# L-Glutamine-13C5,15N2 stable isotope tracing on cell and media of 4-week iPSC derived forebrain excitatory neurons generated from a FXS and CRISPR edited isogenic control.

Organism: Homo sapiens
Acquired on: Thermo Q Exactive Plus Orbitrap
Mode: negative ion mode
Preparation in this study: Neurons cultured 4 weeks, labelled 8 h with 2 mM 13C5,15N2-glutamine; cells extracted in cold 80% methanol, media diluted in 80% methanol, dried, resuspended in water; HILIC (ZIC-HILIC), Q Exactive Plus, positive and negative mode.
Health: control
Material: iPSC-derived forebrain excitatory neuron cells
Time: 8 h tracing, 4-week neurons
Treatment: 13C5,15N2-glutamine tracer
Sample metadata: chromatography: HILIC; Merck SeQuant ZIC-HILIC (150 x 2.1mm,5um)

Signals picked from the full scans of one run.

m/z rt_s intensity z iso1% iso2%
246.100 282 7.1e4 - - -
218.046 282 7.1e4 - - -
227.068 282 7.0e4 - - -
305.097 282 6.6e4 - - -
151.039 282 6.5e4 - - -
259.095 282 6.5e4 - - -
110.071 282 6.5e4 - - -
231.141 282 6.4e4 - - -
474.092 282 6.4e4 - - -
226.085 282 6.3e4 - - -
706.214 282 6.1e4 - - -
252.089 282 5.9e4 - - -
255.089 282 5.8e4 - - -
239.069 282 5.6e4 - - -
245.116 282 5.6e4 - - -
627.259 282 1.3e5 1 39 -
680.238 282 6.8e4 1 29 -
355.136 283 2.1e5 - - -
76.003 283 2.1e5 - - -
619.273 283 1.5e5 1 46 -
389.121 283 9.4e4 - - -
396.114 283 6.9e4 - - -
242.582 283 5.9e4 - - -
127.075 283 5.9e4 - - -
300.127 284 5.8e4 - - -
585.289 285 1.6e5 1 26 -
281.028 285 1.6e5 - - -
224.090 285 1.1e5 - - -
158.060 285 9.3e4 - - -
643.176 285 1.7e5 - - -
547.157 285 1.2e5 1 27 -
685.201 285 7.7e4 - - -
236.056 286 1.4e5 - - -
186.092 286 1.2e5 - - -
677.295 286 7.2e4 1 35 -
164.057 286 7.0e4 - - -
515.107 286 6.4e4 - - -
652.237 286 5.7e4 - - -
542.203 286 2.3e5 - - -
170.091 288 3.0e5 - - -
